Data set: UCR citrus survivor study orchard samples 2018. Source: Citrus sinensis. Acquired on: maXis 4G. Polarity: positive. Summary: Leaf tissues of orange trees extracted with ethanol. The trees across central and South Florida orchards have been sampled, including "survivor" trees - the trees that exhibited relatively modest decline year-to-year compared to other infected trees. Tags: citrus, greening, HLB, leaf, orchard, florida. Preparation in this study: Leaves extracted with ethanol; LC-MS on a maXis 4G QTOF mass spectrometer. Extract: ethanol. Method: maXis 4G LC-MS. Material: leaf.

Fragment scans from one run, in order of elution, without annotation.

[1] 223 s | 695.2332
Large, > 50 %: 391.1033
Medium, 10–50 %: 167.0716 213.0546 333.0620 353.1018 361.0540 389.1249 392.1035 693.1843 695.2247

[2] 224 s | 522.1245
Large, > 50 %: 274.0714
Medium, 10–50 %: 231.0544 275.0745 522.1252
Small, ≤ 10 %: 119.0858 137.0585 203.0591 230.0445 232.0591 259.0467

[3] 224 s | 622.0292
Large, > 50 %: 622.0300
Medium, 10–50 %: 207.0669
Small, ≤ 10 %: 131.0876 177.0562 221.1374 329.1151 515.3032 540.0028 619.2621 620.2708

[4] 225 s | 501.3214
Large, > 50 %: 259.0973 501.3253
Medium, 10–50 %: 127.0417 145.1007 177.0536 229.0845 260.0927 411.2566 465.3035 483.3130

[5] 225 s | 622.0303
Large, > 50 %: 622.0286
Medium, 10–50 %: 540.0081
Small, ≤ 10 %: 137.0921 229.0872 289.9384 351.9590 415.9763 455.9852 477.9967 619.2653

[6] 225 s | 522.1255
Large, > 50 %: 274.0706 522.1255
Medium, 10–50 %: 275.0739 459.2800
Small, ≤ 10 %: 119.0848 137.0579 167.0716 177.0519 231.0545 274.0414

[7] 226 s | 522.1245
Large, > 50 %: 274.0706 522.1247
Medium, 10–50 %: 231.0539 275.0767
Small, ≤ 10 %: 81.0673 137.0592 145.0295 235.1717 256.1304 259.0951

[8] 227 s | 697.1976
Large, > 50 %: 391.1031
Medium, 10–50 %: 361.0538 392.1080
Small, ≤ 10 %: 207.0665 318.0351 333.0636 343.0447 376.0807 393.1094 697.1984

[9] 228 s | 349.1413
Large, > 50 %: 349.1451
Medium, 10–50 %: 268.0793
Small, ≤ 10 %: 137.0565 151.0740 165.1155 189.0524 235.0302 291.0734 313.0667 341.1346

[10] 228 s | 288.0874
Large, > 50 %: 273.0627 288.0894
Medium, 10–50 %: 229.0864 230.0446 258.0388 274.0664 275.0792
Small, ≤ 10 %: 175.0390 231.0909 243.0873

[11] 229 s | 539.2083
Large, > 50 %: 281.0792 453.1733 539.2123
Medium, 10–50 %: 417.2627 454.1792
Small, ≤ 10 %: 273.0624 288.0899 299.0979 435.1644 477.2839

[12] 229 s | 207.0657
Large, > 50 %: 207.0635
Medium, 10–50 %: 119.0473 138.0579 147.0428 147.1242 149.0526 175.0369 177.0565
Small, ≤ 10 %: 132.0267 133.0285

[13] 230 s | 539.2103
Large, > 50 %: 281.0806 539.2117
Medium, 10–50 %: 145.1032 273.0608 275.2033 282.0835 288.0934 299.0861 453.1744 477.2836

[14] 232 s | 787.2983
Large, > 50 %: 615.2258 787.2972
Medium, 10–50 %: 167.0702 177.0550 207.0640 555.2006 597.2054 616.2311 701.2637 702.2664

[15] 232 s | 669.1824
Large, > 50 %: 175.0381 207.0651 337.1095 343.0793 355.1198 669.1877
Medium, 10–50 %: 137.0596 177.0533 325.1106 361.0916

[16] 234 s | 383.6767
Large, > 50 %: 383.6766
Medium, 10–50 %: 374.6728
Small, ≤ 10 %: 313.1371 354.6745 360.6717 361.1720 368.6707 369.1747 369.6777 375.1714

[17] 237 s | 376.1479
Large, > 50 %: 376.1483
Medium, 10–50 %: 130.0647
Small, ≤ 10 %: 115.0551 131.0671 170.0596 206.0673 229.0750 256.0652 325.1115 362.1519

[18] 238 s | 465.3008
Large, > 50 %: 465.3019
Medium, 10–50 %: 83.0867 175.1138 177.0454 183.1157 199.0768 219.0622 223.1505 318.1038 405.2442

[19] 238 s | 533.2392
Large, > 50 %: 259.0945
Medium, 10–50 %: 177.0552 207.0673 213.0533 244.0636 260.1034 272.0603 325.2111 374.1212 448.1057

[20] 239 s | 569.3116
Large, > 50 %: 243.1675 318.0940 345.2466 465.3037
Medium, 10–50 %: 81.0282 128.0580 228.0677 319.1039 361.2215 566.1514

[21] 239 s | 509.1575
Large, > 50 %: 251.0684 281.0788
Medium, 10–50 %: 165.0914 299.0895 507.2220
Small, ≤ 10 %: 123.1185 253.0799 282.0834 423.1934 489.2114

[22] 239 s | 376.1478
Large, > 50 %: 376.1463
Medium, 10–50 %: 130.0649
Small, ≤ 10 %: 99.0430 219.0816 229.0805 279.1466 305.1042 312.1184 323.1053 348.0713

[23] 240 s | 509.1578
Large, > 50 %: 251.0684 281.0787
Medium, 10–50 %: 165.0909 252.0769 282.0859 299.0917 507.2224
Small, ≤ 10 %: 109.1011 280.1345 287.1333

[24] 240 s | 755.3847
Large, > 50 %: 165.0917
Medium, 10–50 %: 166.0945 177.0566 207.0655 489.3222 490.3264
Small, ≤ 10 %: 147.0446 169.0954 337.2324 507.3276

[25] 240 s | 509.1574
Large, > 50 %: 281.0798
Medium, 10–50 %: 165.0929 251.0680 282.0794 299.0936 507.2209
Small, ≤ 10 %: 123.0792 167.0684 249.1143 252.0654

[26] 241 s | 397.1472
Large, > 50 %: 397.1455
Medium, 10–50 %: 325.1264
Small, ≤ 10 %: 200.0003 209.0841 235.0952 259.0944 265.1084 320.2151 326.1411 395.1622

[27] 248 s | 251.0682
Large, > 50 %: 251.0671
Small, ≤ 10 %: 123.0852 135.9577 137.0974 155.0799 168.9811 187.0734 203.8881 234.1492 249.1045

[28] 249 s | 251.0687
Large, > 50 %: 251.0679
Medium, 10–50 %: 153.0476 204.1408 231.0731
Small, ≤ 10 %: 149.0615 200.9856 232.1383 236.1690

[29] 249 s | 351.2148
Large, > 50 %: 351.2151
Medium, 10–50 %: 349.1442
Small, ≤ 10 %: 91.0540 184.0945 187.1459 200.0545 234.0695 293.0604 299.0994 321.0529

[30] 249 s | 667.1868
Large, > 50 %: 419.1337
Medium, 10–50 %: 120.0800 147.0449 177.0558 207.0648 311.1375 325.1110 345.2422 389.0870 420.1369

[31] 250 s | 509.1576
Large, > 50 %: 251.0684 281.0789
Medium, 10–50 %: 282.0836 299.0886
Small, ≤ 10 %: 177.0560 185.1171 252.0710 269.0769 289.0542 507.2260

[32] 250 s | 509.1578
Large, > 50 %: 281.0796
Medium, 10–50 %: 251.0690 282.0838 299.0894
Small, ≤ 10 %: 165.0909 252.0665 269.0809 279.1570 300.0938 507.2245

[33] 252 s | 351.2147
Large, > 50 %: 351.2151
Medium, 10–50 %: 349.1449
Small, ≤ 10 %: 81.0711 107.0515 107.0847 126.1301 147.0473 179.0399 291.1100 314.0729

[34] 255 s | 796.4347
Large, > 50 %: 796.4387
Medium, 10–50 %: 147.0805 175.1120 177.0561 181.0485 185.0697 256.1452 281.0801 300.1282 793.3630

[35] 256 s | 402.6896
Large, > 50 %: 402.6900
Medium, 10–50 %: 130.0650
Small, ≤ 10 %: 131.0680 170.0602 338.1598 338.6587 339.1601 353.1657 360.1812 388.6906

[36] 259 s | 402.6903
Large, > 50 %: 402.6887
Medium, 10–50 %: 130.0650
Small, ≤ 10 %: 167.0702 170.0588 253.1040 325.1646 353.1633 360.1789 388.6990 389.1929

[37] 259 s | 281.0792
Large, > 50 %: 281.0813
Small, ≤ 10 %: 123.1234 163.1444 177.0873 209.0775 230.0882 231.0851 249.0863 259.0948 265.0642

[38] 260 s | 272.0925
Large, > 50 %: 257.0695 272.0946
Medium, 10–50 %: 258.0727
Small, ≤ 10 %: 160.0170 172.0793 211.0654 214.0504 229.0746 242.0432 259.0630

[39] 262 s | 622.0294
Large, > 50 %: 622.0289
Medium, 10–50 %: 324.0880
Small, ≤ 10 %: 147.0454 167.0702 228.9208 287.9503 309.9515 338.1254 540.0010 558.0189

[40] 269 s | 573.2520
Large, > 50 %: 573.2492
Medium, 10–50 %: 345.2401
Small, ≤ 10 %: 105.0747 125.0569 211.0793 226.1386 243.1742 244.1784 259.0925 349.1473

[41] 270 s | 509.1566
Large, > 50 %: 281.0792
Medium, 10–50 %: 251.0714 252.0715 282.0803 299.0880
Small, ≤ 10 %: 109.1002 149.0816 151.0759 229.0850 300.0969

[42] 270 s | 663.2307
Large, > 50 %: 177.0575 213.1479
Medium, 10–50 %: 145.0263 229.0819 345.2398 445.1878 617.2309 618.2211 645.2100 646.3422

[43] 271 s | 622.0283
Large, > 50 %: 395.1107 622.0285
Medium, 10–50 %: 539.9979
Small, ≤ 10 %: 227.9234 245.9374 351.9612 365.0652 396.1132 397.0875 477.9898

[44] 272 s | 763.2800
Large, > 50 %: 395.1114
Medium, 10–50 %: 365.0621 396.1158
Small, ≤ 10 %: 161.0608 165.0892 215.1089 393.2079 455.2010 515.2290 516.2375

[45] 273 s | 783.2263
Large, > 50 %: 395.1104 411.1054
Medium, 10–50 %: 207.0669 365.0654 381.0597 396.0871 396.1121 412.1085
Small, ≤ 10 %: 779.3828 780.3873

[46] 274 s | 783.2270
Large, > 50 %: 395.1098 411.1046
Medium, 10–50 %: 381.0566 396.1135 412.1089 779.3859 780.3887 781.3894
Small, ≤ 10 %: 127.0385 267.1786

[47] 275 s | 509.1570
Large, > 50 %: 281.0783
Medium, 10–50 %: 251.0694 252.0722 282.0839 299.0890 507.2140
Small, ≤ 10 %: 269.0797 287.0417 300.0962 507.1730

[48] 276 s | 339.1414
Large, > 50 %: 339.1444
Medium, 10–50 %: 93.0688 109.1022 163.1483 170.9929 182.9955 199.0803 238.1019 277.0859 283.0977

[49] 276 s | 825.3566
Large, > 50 %: 120.0843 159.0912 231.1146 385.1510 524.2574 797.3595 825.3578
Medium, 10–50 %: 170.0581 306.1568 807.3429

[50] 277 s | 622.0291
Large, > 50 %: 622.0328
Medium, 10–50 %: 540.0131
Small, ≤ 10 %: 207.0643 274.9320 393.9732 395.1087 413.9740 475.9922 477.9952 558.0109

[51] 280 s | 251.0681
Large, > 50 %: 175.1518 219.1009
Medium, 10–50 %: 119.0495 159.0708 173.1308 175.0796 213.0423 221.0826 231.0819 233.1227

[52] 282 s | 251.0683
Large, > 50 %: 251.0671
Medium, 10–50 %: 195.0615 245.1034
Small, ≤ 10 %: 93.0697 138.8607 166.1301 189.1268 191.1422 208.9102 249.1497

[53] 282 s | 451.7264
Large, > 50 %: 451.7275
Small, ≤ 10 %: 229.0890 253.1108 279.1151 345.6660 388.1993 402.2094 416.2135 437.7265 438.2265

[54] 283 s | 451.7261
Large, > 50 %: 451.7253
Small, ≤ 10 %: 296.1277 344.1750 345.6715 352.6753 388.2029 389.2003 402.2123 437.7290 438.2228

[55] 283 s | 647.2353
Large, > 50 %: 409.6956 497.1820 556.1977 629.2217 630.2242
Medium, 10–50 %: 325.1266 410.2026 498.1809 557.1993 631.2289

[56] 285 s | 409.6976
Large, > 50 %: 409.6981
Medium, 10–50 %: 130.0656
Small, ≤ 10 %: 170.0591 331.6699 332.1718 339.1575 345.1703 360.1814 374.1776 395.7023

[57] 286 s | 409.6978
Large, > 50 %: 409.6977
Medium, 10–50 %: 130.0649
Small, ≤ 10 %: 170.0622 345.1683 360.1849 360.6843 374.1777 387.1330 395.6946 396.2050

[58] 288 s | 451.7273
Large, > 50 %: 451.7281
Small, ≤ 10 %: 229.0859 232.1245 275.1203 352.6789 402.1921 426.1834 431.2404 437.7277 438.2282

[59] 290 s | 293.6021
Large, > 50 %: 251.0670 282.0934
Medium, 10–50 %: 133.1042 168.9237 225.0243 252.0759 269.0801 273.0840 275.2114 280.0870

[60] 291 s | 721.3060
Large, > 50 %: 395.1118
Medium, 10–50 %: 396.1159 413.1991 427.2070 455.2027 473.2186 571.2532 599.2477 617.2577 721.3082
